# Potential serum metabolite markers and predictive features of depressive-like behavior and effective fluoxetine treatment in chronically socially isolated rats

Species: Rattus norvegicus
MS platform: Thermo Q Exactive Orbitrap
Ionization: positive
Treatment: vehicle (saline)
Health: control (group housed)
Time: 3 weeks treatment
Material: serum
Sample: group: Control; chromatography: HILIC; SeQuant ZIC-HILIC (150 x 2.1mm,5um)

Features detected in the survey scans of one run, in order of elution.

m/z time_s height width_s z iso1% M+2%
522.3551 733 7.2e4 96 - - -
380.2552 733 4.9e4 83 - - -
251.0996 733 4.8e4 33 - - -
236.0832 733 3.3e4 30 - - -
188.0703 733 2.9e4 27 - - -
171.1125 733 2.4e4 33 - - -
336.1911 736 7.8e4 13 - - -
126.0548 736 7.2e4 106 - - -
806.5641 736 2.6e4 36 - - -
815.6967 736 2.5e4 77 - - -
139.0551 739 5.8e5 16 - - -
249.1076 739 3.4e5 13 - - -
896.4835 739 2.7e5 13 2 100 -
178.0085 739 2.5e5 13 - - -
234.0968 739 1.5e5 26 - - -
252.1072 739 1.2e5 26 - - -
331.1105 739 6.8e4 40 - - -
60.0809 739 6.3e4 129 - - -
238.1115 739 5.1e4 103 - - -
142.1167 739 4.6e4 150 - - -
81.0470 739 4.5e4 27 - - -
121.0687 739 4.4e4 50 - - -
238.1089 739 4.2e4 53 - - -
201.1231 739 3.8e4 56 - - -
114.0661 742 1.0e6 27 - - -
88.0756 742 7.5e5 33 - - -
199.9903 742 1.1e5 10 - - -
124.0887 742 1.1e5 79 - - -
267.9774 742 5.7e4 10 - - -
188.0915 742 2.8e4 17 - - -
144.0476 742 2.1e4 33 - - -
310.1125 746 6.2e4 30 - - -
100.0392 746 3.9e4 225 - - -
164.0916 749 3.7e5 13 - - -
135.0027 749 1.2e5 23 - - -
110.0598 749 7.9e4 33 - - -
80.9479 749 3.7e4 17 - - -
216.9223 749 2.6e4 13 - - -
229.1179 753 1.2e6 36 1 10 -
60.0558 753 5.1e5 77 - - -
309.1286 753 3.3e5 36 1 11 -
270.9770 753 5.9e4 13 - - -
273.0815 753 3.8e4 13 - - -
291.1180 753 3.6e4 23 - - -
353.0920 753 2.8e4 13 - - -
273.1077 753 2.5e4 13 - - -
122.0599 753 1.9e4 93 - - -
61.0398 756 7.0e5 53 - - -
402.1256 756 3.1e5 17 1 15 -
212.1002 756 3.0e5 10 - - -
860.4699 756 1.0e5 17 1 47 -
406.1325 756 7.4e4 17 - - -
393.2963 756 3.0e4 33 - - -
523.3574 756 2.0e4 40 - - -
104.1069 759 1.5e6 93 - - -
144.9820 759 1.4e6 56 - - -
129.1020 759 4.2e5 20 1 5 -
146.0809 759 4.0e5 23 - - -
224.0112 759 3.5e5 23 - - -
122.0806 759 3.3e5 20 - - -
110.0199 759 2.3e5 23 - - -
188.0551 759 2.2e5 10 - - -
302.2067 759 2.2e5 40 - - -
180.0216 759 2.0e5 13 - - -
180.9895 759 1.4e5 26 - - -
184.9853 759 1.3e5 36 - - -
223.9880 759 1.2e5 30 - - -
141.9580 759 1.1e5 30 - - -
157.0057 759 9.5e4 30 - - -
186.9807 759 7.4e4 30 - - -
153.0107 759 6.6e4 30 - - -
288.0536 759 5.5e4 20 - - -
284.3306 759 4.7e4 56 - - -
220.0664 763 8.1e5 20 1 7 -
61.0398 763 7.4e5 23 - - -
120.0653 763 5.2e5 13 - - -
83.0577 763 5.1e5 26 - - -
142.0496 763 1.4e5 13 - - -
758.5676 763 1.4e5 183 1 43 -
66.0339 763 1.3e5 1110 - - -
417.1434 763 1.1e5 13 - - -
83.0682 763 9.5e4 20 - - -
126.0660 763 5.4e4 539 - - -
144.0806 763 5.1e4 50 - - -
236.0403 763 5.0e4 16 - - -
309.2243 763 3.9e4 20 - - -
784.5786 763 3.8e4 30 - - -
73.0841 763 3.6e4 80 - - -
68.0495 763 3.6e4 53 - - -
77.0700 763 2.8e4 87 - - -
230.2112 763 2.8e4 97 - - -
212.0949 763 2.7e4 36 - - -
192.1017 763 2.7e4 209 - - -
170.1285 763 2.4e4 87 - - -
111.0439 763 2.4e4 87 - - -
256.1750 763 2.3e4 30 - - -
162.0581 763 2.2e4 27 - - -
146.1173 763 2.2e4 103 - - -
162.0911 763 2.1e4 93 - - -
70.0651 766 1.7e6 13 - - -
214.0583 766 1.2e6 13 - - -
373.1795 766 1.0e6 13 - - -
115.0864 766 8.9e5 13 - - -
177.1000 766 8.7e5 13 - - -
114.0548 766 6.7e5 13 - - -
84.0573 766 6.4e5 122 - - -
200.1025 766 5.6e5 13 - - -
133.0969 766 4.2e5 13 - - -
141.0656 766 3.9e5 13 - - -
496.3388 766 3.9e5 133 - - -
160.0733 766 3.6e5 13 - - -
395.1614 766 3.0e5 13 - - -
271.0480 766 2.4e5 13 - - -
199.0816 766 1.9e5 13 - - -
130.0972 766 1.8e5 13 - - -
181.0581 766 1.6e5 13 - - -
153.0631 766 1.5e5 10 - - -
177.0867 766 1.2e5 16 - - -
782.5673 766 8.1e4 93 1 44 -
521.3418 766 5.9e4 56 - - -
288.1910 766 4.1e4 26 - - -
195.0048 766 3.9e4 50 - - -
118.1225 766 3.7e4 56 - - -
155.0806 766 3.7e4 43 - - -
787.6004 766 3.5e4 43 - - -
182.0089 766 2.9e4 83 - - -
105.0698 766 2.3e4 33 - - -
121.0646 766 2.0e4 80 - - -
288.0741 769 1.5e5 33 - - -
286.1389 769 1.5e5 13 - - -
83.0545 769 7.9e4 23 - - -
614.2208 769 6.7e4 13 - - -
191.0659 769 6.5e4 16 - - -
195.9931 769 3.8e4 37 - - -
127.0500 769 3.3e4 83 - - -
137.0708 769 2.6e4 87 - - -
75.0633 769 2.6e4 93 - - -
174.0815 769 2.4e4 100 - - -
201.1020 769 2.2e4 63 - - -
111.9843 769 1.9e4 33 - - -
114.0661 772 8.9e5 67 - - -
401.1733 772 1.5e5 13 - - -
270.0636 772 1.1e5 33 - - -
89.0685 776 5.3e5 10 - - -
83.0580 776 3.9e5 53 - - -
83.0686 776 6.8e4 73 - - -
137.9873 776 5.1e4 30 - - -
81.0471 776 4.5e4 73 - - -
152.9946 776 4.1e4 30 - - -
113.9633 776 3.6e4 20 - - -
167.0813 776 2.1e4 70 - - -
270.1001 779 4.9e5 13 - - -
266.1593 779 2.1e5 13 - - -
180.0864 779 1.2e5 23 - - -
99.0551 779 5.0e4 219 - - -
268.1022 779 4.2e4 30 - - -
320.1632 779 3.4e4 17 - - -
834.8870 779 3.2e4 44 2 133 -
403.2293 782 1.5e6 13 1 16 -
216.0629 782 1.0e6 13 - - -
305.1450 782 4.6e5 13 - - -
298.1004 782 4.6e5 13 - - -
238.0448 782 1.8e5 13 - - -
320.0823 782 1.4e5 13 - - -
260.0267 782 9.5e4 13 - - -
425.2110 782 8.5e4 13 - - -
168.0653 782 3.5e4 94 - - -
259.0910 782 3.3e4 24 - - -
250.0917 782 3.1e4 17 - - -
140.0106 782 2.3e4 20 - - -
71.0127 782 2.3e4 176 - - -
119.0602 782 2.1e4 87 - - -
235.0922 786 3.6e5 13 - - -
240.1338 786 9.8e4 17 - - -
342.0642 786 7.9e4 13 - - -
162.1122 789 1.1e6 50 - - -
84.0806 789 6.1e5 40 - - -
215.1023 789 6.0e4 14 - - -
220.0814 789 4.3e4 24 - - -
347.2071 789 3.7e4 14 - - -
278.0937 789 3.0e4 14 - - -
160.0755 789 2.5e4 189 - - -
61.0398 792 7.1e5 73 - - -
141.1133 792 4.3e5 27 - - -
133.0607 792 1.3e5 13 - - -
295.0952 792 1.1e5 10 - - -
124.0887 792 1.1e5 17 - - -
226.9510 792 9.5e4 50 - - -
138.1024 792 6.1e4 24 - - -
243.0945 792 4.8e4 17 - - -
189.0730 792 3.6e4 64 - - -
180.1018 792 2.7e4 44 - - -
117.1021 792 2.6e4 186 - - -
100.0722 792 2.3e4 50 - - -
216.9225 796 2.9e4 40 - - -
241.0290 796 2.9e4 37 - - -
256.1750 796 2.2e4 37 - - -
169.0969 799 6.0e5 27 1 7 -
152.0704 799 5.0e5 27 1 8 -
184.1442 799 2.6e5 17 - - -
120.0555 799 9.9e4 361 - - -
338.1550 799 7.5e4 23 - - -
171.1125 799 3.7e4 27 - - -
542.8859 799 3.0e4 17 - - -
207.0974 799 2.7e4 20 - - -
128.0816 799 2.3e4 90 - - -
277.0459 803 3.2e5 13 - - -
299.0278 803 1.9e5 13 - - -
224.1125 803 1.6e5 34 - - -
206.1020 803 9.7e4 30 - - -
126.0218 803 8.6e4 13 - - -
151.0864 803 5.8e4 30 - - -
123.0853 806 1.3e6 120 1 8 -
88.0756 806 8.6e5 80 - - -
84.0806 806 6.1e5 30 - - -
74.0600 806 5.1e5 87 - - -
146.0809 806 3.1e5 133 - - -
288.1911 806 2.4e5 17 1 14 -
243.1447 806 1.4e5 13 - - -
698.3398 806 1.3e5 13 2 83 -
134.0598 806 9.1e4 30 - - -
83.0578 809 4.2e5 30 - - -
582.2922 809 3.4e5 20 2 71 -
238.1544 809 2.6e5 13 - - -
266.1592 809 2.5e5 13 - - -
246.0943 809 2.2e5 30 1 12 -
135.0027 809 1.2e5 64 - - -
158.9638 809 1.0e5 136 - - -
110.0599 809 7.2e4 44 - - -
270.9770 809 5.5e4 44 - - -
107.9667 809 5.2e4 40 - - -
80.9479 809 4.7e4 47 - - -
393.2967 809 4.2e4 60 - - -
136.0480 809 3.8e4 54 - - -
254.1495 809 3.3e4 20 - - -
191.0400 809 3.0e4 54 - - -
181.0082 809 2.4e4 54 - - -
243.9411 809 2.1e4 34 - - -
95.0564 809 1.9e4 37 - - -
227.1386 813 1.7e5 13 - - -
163.0711 813 4.8e4 20 - - -
105.0739 813 2.0e4 37 - - -
632.8160 816 7.0e5 17 2 60 -
83.0514 816 7.1e4 13 - - -
238.0890 816 3.9e4 54 - - -
250.1772 819 4.2e4 57 - - -
474.2550 819 4.1e4 30 2 69 -
154.0585 819 3.6e4 54 - - -
274.1756 819 3.1e4 17 - - -
134.0810 819 2.0e4 44 - - -
777.3745 823 2.7e5 13 2 82 -
260.0524 823 8.0e4 13 - - -
227.1749 826 6.4e4 17 - - -
154.9899 829 1.4e6 13 - - -
138.9951 829 1.2e6 13 - - -
224.0113 829 8.1e5 13 - - -
84.0573 829 6.6e5 43 - - -
110.0199 829 5.8e5 13 - - -
139.9876 829 4.9e5 13 - - -
180.0215 829 4.7e5 13 - - -
196.0164 829 4.5e5 13 - - -
181.0141 829 3.2e5 13 - - -
180.9895 829 2.8e5 13 - - -
141.9580 829 2.5e5 17 - - -
181.9880 829 2.4e5 13 - - -
169.9770 829 1.8e5 13 - - -
157.0056 829 1.8e5 17 - - -
141.9831 829 1.8e5 13 - - -
226.0118 829 1.8e5 20 - - -
153.0107 829 1.7e5 17 - - -
155.9737 829 1.3e5 20 - - -
186.9807 829 1.3e5 10 - - -
137.9872 829 1.2e5 23 - - -
195.0051 829 1.1e5 23 - - -
182.0922 829 1.0e5 17 - - -
128.9505 829 9.7e4 30 - - -
113.9633 829 9.4e4 10 - - -
238.0269 829 8.0e4 37 - - -
103.9551 829 7.4e4 23 - - -
152.9946 829 6.5e4 27 - - -
97.9682 829 6.5e4 33 - - -
137.9982 829 6.3e4 17 - - -
228.0074 829 6.3e4 10 - - -
153.9931 829 4.9e4 27 - - -
167.9983 829 4.8e4 37 - - -
156.1017 829 2.8e4 43 - - -
219.0974 829 2.1e4 20 - - -
105.0421 833 1.2e6 13 - - -
104.0704 833 3.2e5 430 - - -
187.1438 833 2.6e5 17 - - -
98.9835 833 9.3e4 20 - - -
83.0513 833 9.2e4 30 - - -
83.0403 833 7.5e4 17 - - -
305.1238 833 4.3e4 23 - - -
811.6004 833 3.6e4 229 - - -
154.0496 833 3.1e4 43 - - -
140.0816 833 2.6e4 40 - - -
258.1240 836 1.0e6 17 - - -
258.1210 836 5.6e5 23 - - -
605.1808 836 3.9e5 17 1 19 -
358.0342 836 1.4e5 20 - - -
83.0684 836 1.2e5 27 - - -
60.0810 836 1.1e5 30 - - -
284.1059 836 1.0e5 13 - - -
71.0723 836 9.3e4 13 - - -
83.0808 836 7.7e4 30 - - -
131.0813 836 7.2e4 27 - - -
239.0964 836 4.3e4 20 - - -
150.0549 836 3.3e4 183 - - -
86.0234 836 2.7e4 117 - - -
104.0367 836 2.1e4 33 - - -
296.0650 839 1.3e6 20 1 8 7
794.2953 839 1.2e6 13 1 28 -
221.0180 839 7.6e5 20 1 7 -
84.0806 839 7.4e5 63 - - -
124.9993 839 7.3e5 17 - - -
84.0572 839 6.9e5 13 1 5 -
665.7446 839 5.4e5 13 2 43 -
64.5263 839 5.1e5 17 - - -
553.1671 839 3.0e5 13 1 19 -
140.0105 839 2.8e5 13 - - -
166.0260 839 2.8e5 17 - - -
408.6426 839 2.8e5 13 - - -
537.6951 839 2.3e5 13 - - -
70.0651 839 2.1e5 17 - - -
98.9841 839 1.9e5 10 - - -
542.1707 839 1.6e5 13 - - -
571.1867 839 1.5e5 13 - - -
443.5874 839 1.2e5 17 - - -
358.1121 839 9.7e4 17 - - -
442.6361 839 8.9e4 13 - - -
70.0216 839 7.0e4 17 - - -
64.7771 839 5.9e4 13 - - -
141.1020 839 5.7e4 27 - - -
166.0616 839 5.2e4 13 - - -
281.0880 839 5.2e4 17 - - -
245.1129 839 4.4e4 60 - - -
443.6042 839 4.1e4 17 - - -
242.1021 839 3.6e4 27 - - -
294.2268 839 3.4e4 182 - - -
673.1681 839 3.3e4 13 - - -
189.0801 839 3.2e4 43 - - -
90.0548 843 1.6e6 27 - - -
221.1103 843 7.5e5 384 1 12 6
130.1589 843 6.4e5 63 - - -
141.1132 843 4.1e5 50 - - -
348.0785 843 3.4e5 23 1 16 -
60.0446 843 2.8e5 47 - - -
213.1594 843 2.4e5 17 - - -
258.1320 843 2.1e5 20 - - -
102.0660 843 2.0e5 37 - - -
317.1578 843 1.4e5 20 - - -
187.1074 843 1.4e5 70 - - -
185.1281 843 1.3e5 17 - - -
124.0886 843 1.2e5 27 - - -
220.0883 843 1.2e5 588 - - -
285.0687 843 9.5e4 17 - - -
786.5986 843 7.2e4 53 - - -
258.0754 843 6.7e4 17 - - -
238.0864 843 6.1e4 255 - - -
254.0936 843 5.7e4 106 - - -
239.1483 843 5.5e4 417 - - -
157.0605 843 5.1e4 99 - - -
83.0724 843 5.1e4 23 - - -
380.0159 843 5.0e4 20 - - -
180.0654 843 4.0e4 43 - - -
622.1698 843 3.5e4 17 - - -
566.1727 843 3.5e4 13 - - -
109.0714 843 3.4e4 110 - - -
133.0627 843 2.6e4 23 - - -
138.0660 843 2.2e4 50 - - -
231.1699 846 7.7e5 17 1 14 -
173.1282 846 5.7e4 30 - - -
392.1049 846 4.3e4 17 - - -
178.9904 846 3.9e4 23 - - -
147.1126 849 5.2e4 13 - - -
202.1071 849 1.9e4 76 - - -
248.1388 853 9.2e4 13 - - -
83.0706 853 5.4e4 40 - - -
113.9633 853 3.0e4 60 - - -
388.3412 853 2.0e4 30 - - -
60.0558 856 4.0e5 23 - - -
70.0651 856 1.9e5 23 - - -
161.1282 856 7.8e4 17 - - -
239.0691 856 7.7e4 10 - - -
254.1494 856 4.3e4 10 - - -
135.0026 859 1.1e5 73 - - -
124.0887 859 1.1e5 17 - - -
107.9667 859 4.4e4 53 - - -
241.1540 859 3.3e4 20 - - -
270.9770 859 3.3e4 37 - - -
351.1576 859 3.1e4 17 - - -
216.9224 859 2.4e4 109 - - -
170.1285 862 2.0e4 23 - - -
229.1291 866 9.9e5 13 1 9 -
251.1109 866 1.5e5 13 - - -
296.1267 869 1.1e5 13 - - -
202.1223 869 2.4e4 30 - - -
60.0558 872 4.4e5 112 - - -
133.1333 872 2.9e5 17 - - -
